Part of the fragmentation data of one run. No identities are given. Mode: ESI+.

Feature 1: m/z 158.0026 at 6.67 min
78.9968|5 95.0852|1 97.0073|28 102.0910|2 106.9916|24
125.0021|100 130.0077|1 148.0181|4

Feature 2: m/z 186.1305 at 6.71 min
61.0104|35 62.9897|7 71.0853|2 75.0258|16 77.0050|8
79.0207|76 81.0000|10 83.0851|4 88.0753|2 89.0414|2
93.0363|63 95.0155|33 96.9949|3 102.0366|3 107.0519|17
111.0470|2 113.0264|2 116.0523|2 117.0728|2 117.9791|1
121.0675|6 126.0545|2 127.0933|4 135.0835|3 144.0649|2
145.1038|28 161.0983|1 163.1142|100 181.1245|7 186.1301|6

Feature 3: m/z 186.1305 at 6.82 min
55.9346|1 61.0104|35 62.9897|7 71.0855|2 75.0259|17
77.0051|9 79.0207|78 81.0000|8 83.0851|3 88.0754|2
89.0415|2 93.0363|60 95.0155|32 96.9948|4 102.0365|3
107.0519|15 111.0465|2 113.0259|2 116.0521|2 117.0729|2
118.0316|1 121.0674|6 126.0545|2 127.0934|5 135.0831|2
144.0657|1 145.1039|26 161.0983|1 163.1143|100 181.1248|6
186.1308|4

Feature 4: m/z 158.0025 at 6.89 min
78.9967|5 95.0487|1 95.0852|1 97.0073|26 102.0910|3
106.9916|23 125.0021|100 130.0078|1 148.0181|4

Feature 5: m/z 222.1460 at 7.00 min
58.0653|5 84.9595|9 153.9796|12 163.0745|7 175.9609|16
198.9777|11 222.1457|100

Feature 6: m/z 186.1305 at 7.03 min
61.0104|36 62.9897|8 67.0542|1 71.0853|3 75.0259|15
77.0051|7 79.0207|73 81.0000|9 83.0852|4 93.0363|59
95.0155|32 96.9947|3 102.0366|4 107.0519|16 111.0467|2
113.0264|2 116.0518|2 117.0728|2 118.0316|1 121.0674|6
126.0542|2 127.0933|4 135.0830|3 144.0647|1 145.1038|26
163.1142|100 181.1248|7 186.1303|6

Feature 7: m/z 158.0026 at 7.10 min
78.9967|5 95.0851|2 97.0073|28 102.0908|3 106.9916|22
125.0021|100 129.9784|1 130.0078|1 148.0181|3 152.9971|1
158.0022|1

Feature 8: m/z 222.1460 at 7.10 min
69.0488|5 84.9596|9 153.9796|13 163.0746|6 174.9377|5
175.9615|13 195.0779|6 198.9776|13 222.1459|100

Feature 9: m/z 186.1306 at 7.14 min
61.0104|32 62.9897|6 67.0541|1 71.0853|2 75.0258|16
77.0051|7 79.0207|70 81.0000|9 83.0852|4 89.0415|1
93.0363|56 95.0155|30 96.9948|3 102.0365|3 107.0519|16
111.0470|2 113.0262|3 116.0521|2 117.0728|2 118.0314|1
121.0675|6 126.0546|1 127.0933|4 135.0831|2 145.1038|25
161.0987|1 163.1143|100 181.1248|7 186.1301|5

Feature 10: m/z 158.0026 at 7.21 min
57.0699|1 78.9967|4 95.0851|1 97.0073|27 102.0910|3
106.9916|22 125.0022|100 148.0181|3 158.0023|1

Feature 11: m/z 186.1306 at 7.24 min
61.0104|38 62.9897|8 71.0853|2 75.0259|18 77.0051|8
79.0207|76 81.0000|8 83.0852|4 89.0414|1 93.0363|61
95.0156|32 96.9948|3 102.0366|3 107.0519|16 111.0470|2
113.0261|2 116.0523|2 117.0723|2 121.0675|6 126.0544|1
127.0937|5 135.0829|2 145.1038|26 163.1143|100 181.1248|7
186.1304|5

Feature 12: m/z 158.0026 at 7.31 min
78.9967|5 95.0485|1 95.0851|2 97.0073|29 102.0911|4
106.9916|25 120.0234|1 125.0022|100 148.0183|4

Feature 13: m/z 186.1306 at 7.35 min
61.0104|37 62.9897|8 71.0855|2 75.0259|19 77.0051|9
79.0207|71 81.0000|8 83.0853|3 89.0414|1 93.0363|58
95.0155|31 96.9948|3 102.0366|3 107.0519|16 111.0467|1
113.0261|2 116.0522|2 117.0725|2 121.0675|6 126.0544|1
127.0930|4 135.0830|2 145.1038|26 161.0985|1 163.1143|100
181.1248|7 186.1299|5

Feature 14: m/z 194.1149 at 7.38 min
52.0177|1 58.0652|18 84.9594|1 108.9611|1 109.9771|1
130.9044|1 135.0436|44 135.1161|2 149.0592|2 169.0738|1
170.9727|1 194.1165|100

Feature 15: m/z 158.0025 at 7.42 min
78.9967|5 95.0488|1 97.0073|28 102.0910|4 106.9916|23
125.0022|100 130.0080|1 148.0179|4 158.0027|1

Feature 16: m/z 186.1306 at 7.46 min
61.0104|31 62.9897|7 71.0854|2 75.0259|14 77.0051|7
79.0207|66 81.0000|7 83.0853|4 89.0413|1 93.0363|55
95.0155|31 96.9948|3 102.0366|3 107.0519|16 111.0470|1
113.0259|2 116.0522|2 117.0726|2 118.0314|1 121.0676|6
127.0932|4 135.0831|2 145.1038|25 161.0990|1 163.1143|100
181.1247|6 186.1307|5

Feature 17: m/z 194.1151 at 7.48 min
58.0652|13 64.8992|1 107.0484|1 108.9605|2 135.0435|37
135.1158|1 141.9700|1 149.0590|1 170.9726|2 194.1164|100

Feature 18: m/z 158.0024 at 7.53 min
57.0698|1 78.9966|5 95.0848|1 97.0070|25 102.0908|5
106.9913|23 120.0230|1 125.0018|100 130.0075|1 148.0178|4

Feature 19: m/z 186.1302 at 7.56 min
61.0104|45 62.9896|8 71.0854|2 75.0258|20 77.0049|9
79.0206|70 80.9999|7 83.0851|4 89.0413|1 93.0362|54
95.0154|29 96.9948|2 102.0363|2 107.0518|15 111.0466|2
113.0259|1 116.0520|2 117.0723|2 121.0674|6 127.0931|6
135.0830|2 145.1036|27 163.1141|100 181.1247|6 186.1301|4

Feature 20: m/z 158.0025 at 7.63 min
57.0701|8 71.0853|3 78.9967|5 85.1008|3 95.0852|1
97.0073|27 102.0910|4 106.9916|22 120.0232|1 125.0021|100
130.0074|1 148.0181|3 158.0024|1

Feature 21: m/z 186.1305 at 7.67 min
61.0105|40 62.9897|8 71.0854|2 75.0259|19 77.0051|8
79.0207|65 81.0000|7 83.0852|4 89.0418|2 93.0363|53
95.0155|26 96.9948|2 102.0366|2 107.0519|14 111.0472|2
113.0262|2 116.0522|1 117.0727|2 121.0675|6 127.0934|4
135.0829|3 145.1038|26 163.1143|100 181.1248|7 186.1305|4

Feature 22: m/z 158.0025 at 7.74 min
57.0701|2 78.9968|5 95.0852|1 97.0073|28 102.0910|5
106.9916|24 120.0232|1 125.0021|100 148.0180|4 158.0021|1

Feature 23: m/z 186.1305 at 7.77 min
61.0104|39 62.9897|8 71.0854|2 75.0259|16 77.0051|9
79.0207|70 81.0000|7 83.0852|4 89.0414|2 93.0363|55
95.0155|27 96.9948|3 102.0365|3 107.0519|16 111.0470|2
113.0260|2 116.0521|1 117.0724|3 121.0674|6 126.0544|1
127.0933|4 135.0830|2 145.1037|25 163.1142|100 181.1246|6
186.1306|4

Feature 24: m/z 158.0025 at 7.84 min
57.0700|1 78.9968|5 95.0853|1 97.0073|28 102.0909|4
106.9916|23 120.0232|1 125.0021|100 130.0075|1 148.0181|3
152.9967|1

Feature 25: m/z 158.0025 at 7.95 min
57.0701|2 78.9967|5 95.0853|1 97.0072|27 102.0910|4
106.9915|24 120.0231|1 125.0021|100 130.0074|1 148.0179|3

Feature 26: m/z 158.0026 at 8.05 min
57.0701|1 78.9967|4 95.0488|1 95.0852|1 97.0073|29
102.0910|4 106.9916|24 120.0232|1 125.0021|100 130.0075|1
148.0180|3 158.0024|1

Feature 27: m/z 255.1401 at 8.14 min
83.0600|3 84.0633|1 91.0321|4 108.0551|1 125.0818|1
198.0801|51 199.0830|100

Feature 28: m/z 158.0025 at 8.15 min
57.0700|1 78.9967|5 95.0851|2 97.0072|28 102.0909|5
106.9915|25 125.0020|100 148.0178|4 158.0024|1

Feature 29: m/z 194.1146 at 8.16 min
58.0652|14 59.0730|1 64.9544|1 107.0490|1 108.9605|2
135.0435|42 135.1161|2 141.9700|2 149.0590|2 170.9725|1
194.1162|100

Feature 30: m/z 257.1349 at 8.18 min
83.0592|2 84.0627|1 93.0278|6 94.0305|1 108.0543|1
125.0810|1 199.0835|2 200.0755|58 201.0792|100

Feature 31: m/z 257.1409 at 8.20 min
57.0704|1 83.0599|2 93.0278|5 125.0823|2 158.0505|2
159.0533|2 199.0831|2 200.0755|56 201.0792|97 257.1414|100

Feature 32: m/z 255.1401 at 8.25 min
83.0601|2 84.0632|1 91.0321|5 108.0550|1 125.0819|2
198.0802|58 199.0832|100

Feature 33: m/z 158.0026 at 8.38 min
57.0700|2 78.9967|6 95.0488|1 95.0852|2 97.0073|28
102.0910|6 106.9916|25 120.0231|1 125.0022|100 130.0076|1
148.0181|5 152.9971|1

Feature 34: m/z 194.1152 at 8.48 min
58.0652|14 60.0445|1 105.0244|1 108.9607|2 135.0436|38
135.1160|2 141.9700|2 149.0591|2 152.1433|1 170.9600|1
170.9727|1 176.0693|1 194.1164|100

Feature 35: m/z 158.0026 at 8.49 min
57.0700|5 78.9968|5 95.0851|2 97.0073|28 102.0910|13
106.9916|24 120.0232|1 125.0022|100 148.0181|4 158.0024|1

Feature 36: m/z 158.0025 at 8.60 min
57.0700|2 78.9967|5 95.0850|2 97.0073|27 102.0910|8
106.9915|26 125.0021|100 130.0074|1 148.0179|4 152.9963|1

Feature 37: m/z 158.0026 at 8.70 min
57.0700|4 78.9968|4 88.0753|3 95.0852|1 97.0073|28
102.0910|13 106.9916|24 120.0231|1 125.0022|100 130.0074|1
148.0181|4

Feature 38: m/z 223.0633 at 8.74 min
54.9106|4 81.0695|10 84.9595|11 91.0571|8 93.0694|7
95.0852|13 97.0643|6 107.0853|9 109.0647|5 109.1010|7
111.0436|7 121.1006|8 123.0799|7 135.0805|7 135.1164|7
147.1165|7 151.1106|8 159.1169|5 163.1118|5 165.1268|7
177.0900|6 177.1264|4 199.9960|6 205.0859|6 205.1219|10
207.0322|16 209.0087|6 223.0626|100

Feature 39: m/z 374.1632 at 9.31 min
63.9258|9 63.9291|9 113.9051|4 221.0111|5 224.8370|5
239.0231|20 257.0327|21 268.0386|6 291.1251|17 293.1075|10
295.0847|42 307.1571|42 311.1152|5 313.0948|59 321.1353|30
325.1667|16 333.0616|10 333.1371|10 339.1461|49 351.0776|8
351.1463|84 369.1571|100 374.1628|8

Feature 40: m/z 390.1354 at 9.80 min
57.0699|4 70.9579|2 72.9370|3 109.1013|3 119.0849|2
121.0643|2 166.9800|2 180.9941|2 193.0304|9 195.0099|2
207.0083|2 207.0455|3 211.0417|8 223.0414|3 225.0216|2
233.0613|3 241.0523|2 249.0930|44 253.0538|2 253.0876|3
254.9950|2 265.0520|10 267.1037|5 279.0298|2 283.0616|10
290.1191|2 293.0466|11 311.0567|21 321.1139|3 323.1282|2
339.1241|3 349.1082|4 353.1028|4 367.1195|100 385.1306|45
390.1357|28

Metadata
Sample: method: laboratory 16; run type: blank
Data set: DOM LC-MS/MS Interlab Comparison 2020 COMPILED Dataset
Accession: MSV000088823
